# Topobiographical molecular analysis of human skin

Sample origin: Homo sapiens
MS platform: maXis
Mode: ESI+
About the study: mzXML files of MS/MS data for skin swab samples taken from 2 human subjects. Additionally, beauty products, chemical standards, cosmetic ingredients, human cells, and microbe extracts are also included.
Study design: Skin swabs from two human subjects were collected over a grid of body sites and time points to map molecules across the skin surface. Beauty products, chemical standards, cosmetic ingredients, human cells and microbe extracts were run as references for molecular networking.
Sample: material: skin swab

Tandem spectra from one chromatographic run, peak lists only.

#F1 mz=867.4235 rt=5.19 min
<masses>453.1674 454.1698 455.1672 268.2646 437.1885 427.2766 155.1087 409.2732 434.2833 455.2614 280.9506 603.7737 146.0849 451.2664 456.1761</masses>
<heights>1000 222 111 48 32 29 28 28 28 28 27 27 25 25 25</heights>

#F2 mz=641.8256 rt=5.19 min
<masses>434.1836 233.0743 434.6888 300.1107 367.1468 119.0867 391.1072 245.0961 435.6922 257.0303 367.6535 275.0403 166.0393 439.2068 435.1918 319.0886 309.1053 437.1872 272.0972 236.0926 286.1093 303.1917 302.1056 210.0732 301.1156 453.1555 115.0784 443.7057</masses>
<heights>1000 564 447 402 239 186 186 170 151 144 140 136 133 129 125 121 110 110 106 102 102 102 99 95 95 95 91 91</heights>

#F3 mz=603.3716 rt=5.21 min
<masses>415.2323 227.1277 585.3228 567.3151 397.2220 416.2379 586.3325 568.3180 398.2220 125.0952 228.1302 549.3036 379.2126 189.1116 437.1923 153.0893 245.1411 417.2366 399.2321 97.1026 367.1453 175.1049 587.3351 434.6935 415.7457 107.0892 167.1445 246.1221</masses>
<heights>1000 526 508 356 316 262 215 143 136 106 99 79 77 75 75 70 66 59 55 53 53 50 50 48 46 44 44 42</heights>

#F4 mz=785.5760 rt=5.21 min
<masses>268.2626 371.3257 372.3290 269.2675 415.2020 373.3413 437.1960 554.7803 141.1695 438.1851 268.3257 434.1839 435.1869 209.1492 473.2066 109.1000 203.1066 270.2735 393.7645 477.9629 439.1849 211.2076</masses>
<heights>1000 948 306 221 49 42 39 39 38 36 35 35 35 31 31 30 30 30 30 30 27 24</heights>

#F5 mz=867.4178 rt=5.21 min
<masses>453.1673 454.1685 455.1721 437.1917 456.1786 149.1331 389.2171 268.2688 454.4320 196.0653 219.1158 479.2547 416.2120 684.3370 105.0708 227.1189 310.9922 452.2562 453.0218 455.2716 504.3265 847.4641 453.2753 449.2196 438.1951</masses>
<heights>1000 358 148 76 44 36 36 34 34 33 33 33 31 31 30 30 30 30 30 30 30 30 28 26 25</heights>

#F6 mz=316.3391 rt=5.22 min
<masses>149.0594 105.0344 301.2112 219.2070 217.0488 296.2390 109.0990 150.0651 106.0872 223.2078 260.2489 285.1516 213.1910 160.0199 314.3203 181.1160 261.2169</masses>
<heights>1000 268 132 127 122 122 107 107 102 102 102 102 98 93 83 78 68</heights>

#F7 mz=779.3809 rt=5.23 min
<masses>437.1942 438.1995 365.1379 439.1949 487.1517 524.2631 267.1513 292.1979 95.0487 107.0507 142.9396 651.0700 414.0529 537.3403 193.1200 215.0179 261.1027 281.1371 289.1811 341.1993 383.0056 397.2162 416.2201 425.2353 763.0581 131.0877 777.4081</masses>
<heights>1000 339 243 143 83 83 76 76 70 70 70 70 66 66 63 63 63 63 63 63 63 63 63 63 63 60 50</heights>

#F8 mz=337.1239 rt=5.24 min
<masses>335.2192 206.0040 246.2000 160.1079 193.1254 155.1086 334.6536</masses>
<heights>1000 248 209 190 190 181 181</heights>

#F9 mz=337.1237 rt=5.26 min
<masses>335.2201 299.7188 121.0991 174.9891 295.0970 327.6853 207.1040 303.2468 247.1179 335.1774</masses>
<heights>1000 591 523 500 500 477 455 455 432 432</heights>

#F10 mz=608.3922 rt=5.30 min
<masses>365.1364 366.1396 367.1437 375.1246 252.1250 261.1059 489.0404 265.1727 271.0912 585.2754 121.0642 362.8507 255.0250 365.0620 418.2994 445.3320 252.1597 352.1898 374.1395 426.7547 427.3416</masses>
<heights>1000 168 134 109 101 101 101 97 97 97 88 88 84 84 84 84 80 80 80 80 55</heights>

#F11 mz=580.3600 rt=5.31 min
<masses>337.1046 338.1098 335.2222 577.3524 335.8987 369.0042 506.2794 120.9964 240.0559 265.1565 337.2406 526.3090 364.2191 536.1887 133.0872 253.1330 336.2173 345.2140 408.1193 496.9510 541.3849 554.0828 120.0949 213.1068 267.1318 331.2075 359.2015 456.2860</masses>
<heights>1000 277 210 123 90 80 80 73 73 73 73 73 70 70 67 67 67 67 67 67 67 67 63 63 63 63 63 63</heights>

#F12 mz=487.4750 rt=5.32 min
<masses>244.2273 245.2317 266.2101 227.2041 243.1012 244.1019 245.1496 470.3048 105.0708 150.0767 211.1321 409.7597 245.0748 352.2272 484.2844 121.0642 171.0353 226.2183 261.1445 309.2382 401.2921 427.2602 461.2812 146.9994 406.3220 427.1533 430.1499 485.3380</masses>
<heights>1000 258 185 126 109 109 106 70 67 65 65 65 62 62 62 59 59 59 59 59 59 59 59 56 56 56 56 56</heights>

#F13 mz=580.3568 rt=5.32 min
<masses>337.1050 338.1059 335.2199 578.3411 286.1396 339.1051 224.1028 277.9030 333.9449 341.2067 379.2098 289.9356 381.2762 395.2454 491.1312 531.3200 577.3281 181.0129 337.2630 344.2174 577.3806 127.0112 269.1144 333.1897 336.2199 335.1178</masses>
<heights>1000 227 144 71 61 59 57 54 54 52 52 50 50 50 50 50 50 47 47 47 47 45 45 45 35 31</heights>

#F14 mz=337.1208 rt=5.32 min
<masses>335.2201 100.0755 164.9311 160.9922 117.0662 142.0189</masses>
<heights>1000 387 307 293 267 267</heights>

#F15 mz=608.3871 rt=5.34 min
<masses>365.1362 366.1385 367.1327 267.1547 107.0878 316.3374 133.0803 225.0444 369.2641 383.8857 546.6764 391.6648 165.0869 338.1143 364.2573 439.0820 156.0884 365.2255 452.8401 591.4485 353.1944 361.1978 199.1664 297.1638 365.1967 394.1633 397.2243 556.2520</masses>
<heights>1000 187 117 97 94 94 84 84 84 80 80 77 74 74 74 74 70 70 70 70 67 67 64 64 64 64 64 64</heights>

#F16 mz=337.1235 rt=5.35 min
<masses>335.2170 158.9930 204.1166 210.1222 248.1631 127.1099 230.0979 319.2293 159.9671 250.8954</masses>
<heights>1000 189 189 189 189 172 164 164 156 156</heights>

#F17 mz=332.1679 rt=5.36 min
<masses>149.0595 105.0327 181.1279 149.0846 202.0850 277.2306 189.1128 195.1005 289.1440 184.1776 261.2208 330.3283 150.0595 151.1076 195.1379</masses>
<heights>1000 271 94 90 83 76 73 73 73 69 66 66 59 59 49</heights>

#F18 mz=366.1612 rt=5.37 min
<masses>145.0750 255.0663 155.0493 140.9854 329.1231 136.1156 225.9967 243.0950</masses>
<heights>1000 900 767 667 667 633 633 533</heights>

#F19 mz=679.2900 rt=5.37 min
<masses>365.1355 337.1060 366.1417 338.1022 367.1387 85.0845 390.7365 394.2302 465.0550 514.2916 217.0694 522.6302 184.0777 250.0867 319.0339 241.0952 251.0276 354.4395 451.7574 564.3839 228.1417 397.1290 546.9876 106.0370 367.2304 109.0990 165.0664 453.2292</masses>
<heights>1000 447 405 124 88 76 76 76 76 76 73 73 69 69 69 66 66 66 66 66 63 63 63 60 60 57 57 57</heights>

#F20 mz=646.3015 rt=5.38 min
<masses>337.1050 149.0592 315.1228 105.0337 150.0631 332.1509 316.1261 333.1505</masses>
<heights>1000 490 184 110 68 43 36 15</heights>

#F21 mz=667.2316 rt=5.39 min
<masses>353.0774 354.0818 355.0800 187.1140 204.9980 200.9955 212.1299 334.1048 284.0851 498.0197 105.0341 123.0454 167.1085 226.9841 346.0161 370.1853 421.1793 444.8539 508.2767 665.4391 149.0636 356.0622 500.2273 510.3182 619.1563 247.1056 323.1451 350.0850</masses>
<heights>1000 157 108 41 41 39 38 38 36 36 34 34 34 34 34 34 34 34 34 34 33 33 33 33 33 31 31 31</heights>

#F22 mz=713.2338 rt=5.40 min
<masses>399.0752 400.0818 417.0855 215.0229 149.0594 337.1036 334.1048 249.0407 287.0565 195.0006 293.1639 371.0809 432.0323 291.1386 402.0851 138.0617 228.1297 314.9138 406.0215 137.1311 197.0087 198.0189 297.8976 398.0686 99.0440 100.9885 119.0817 137.0916</masses>
<heights>1000 430 430 270 160 143 127 110 110 105 101 101 101 97 97 93 93 93 93 89 89 89 89 89 84 84 84 84</heights>

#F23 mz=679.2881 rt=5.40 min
<masses>365.1349 337.1050 366.1369 338.1091 227.0650 106.0329 438.1949 619.4185 423.2464 213.1272 339.1074 149.0638 161.0963 363.1652 367.1267 369.2602 259.1628 488.1177 491.6909 348.1867 364.2458 383.1496 661.3721 240.0375 287.0618 303.1812 428.1976 542.1625</masses>
<heights>1000 832 201 117 94 87 87 87 84 81 81 77 77 74 74 74 70 70 70 67 67 67 67 64 64 64 64 64</heights>

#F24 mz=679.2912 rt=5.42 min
<masses>365.1357 337.1043 366.1379 146.0944 338.1082 293.1536 617.7469 677.3542 520.2103 149.0578 353.0671 125.0938 132.0044 329.1446 337.1562 165.0817 201.1252 221.1541 399.0767 180.9994 198.1447 385.2304 405.0204 580.1497 623.4178</masses>
<heights>1000 583 253 76 76 68 68 68 63 60 60 57 57 57 57 55 55 55 55 52 52 52 52 52 52</heights>

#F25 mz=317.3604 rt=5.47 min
<masses>149.0599 105.0324 263.2370 150.0613 245.2258 106.0376 147.1158 109.1024 175.1522 133.1053 135.1228 149.1355 301.2179 123.1159 106.9910 142.1017 199.0216 121.1002 139.1499 97.1026 119.0860 151.1129 170.9935 189.1810 253.2531 95.0855 137.1322 141.1217</masses>
<heights>1000 215 134 131 119 81 76 62 62 57 57 57 57 55 53 53 53 50 50 48 48 48 48 48 48 45 45 45</heights>

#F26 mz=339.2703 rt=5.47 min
<masses>337.1049 141.9585 129.9769 114.9661 143.9992 144.9839 171.1183 219.1362 243.2360 97.9678 172.1393 240.0773 243.0933 296.2251 317.1331 183.1320 252.1217 281.1736 171.9698 223.0968 253.1076 301.1420 337.2049</masses>
<heights>1000 49 35 33 32 32 32 32 31 29 29 29 28 28 27 26 26 26 24 24 24 24 22</heights>

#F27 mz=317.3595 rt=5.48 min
<masses>149.0602 105.0312 150.0627 106.0369 281.2527 263.2401 133.1007 213.8940 104.9994 299.2529 220.1026 151.1463 154.9106 165.1276 297.2011 298.1582 181.1572 225.1783 265.1790 111.1148 119.0907 141.1694 177.0835 223.0621 281.1803 151.1135 200.1704 230.8975</masses>
<heights>1000 199 140 116 93 80 72 70 65 65 62 59 59 59 59 59 57 57 57 54 54 54 54 54 54 52 52 52</heights>

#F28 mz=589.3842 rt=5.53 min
<masses>289.1435 290.1532 307.1519 120.9562 569.3220 291.1453 306.1731 159.0781 151.0769 286.1900 195.9567 105.0688 150.1400 394.2578 234.8905 371.2379 381.2321 383.2001 427.1819 397.2184 335.2083 587.3707 359.1477 415.2247 570.3215</masses>
<heights>1000 224 217 150 118 110 102 98 91 91 87 83 83 83 79 75 75 75 75 71 63 63 59 59 55</heights>

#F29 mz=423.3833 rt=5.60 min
<masses>320.2954 321.3028 201.0604 132.9931 161.1385 252.9371 210.0732 211.1696 237.1109 415.1662 312.2030 254.8853 357.2110 157.0809 167.0211 209.1521 286.2404 307.0987 364.1387 421.3098 421.2384 421.2769 382.1540</masses>
<heights>1000 213 97 89 89 89 85 85 85 85 81 78 78 74 74 74 74 74 74 74 70 58 50</heights>

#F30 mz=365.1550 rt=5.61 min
<masses>363.1564 165.0256 173.1321 362.2451 259.2076 329.2761 218.2016 295.2100 307.1092 341.1336</masses>
<heights>1000 176 138 138 132 126 119 119 119 82</heights>
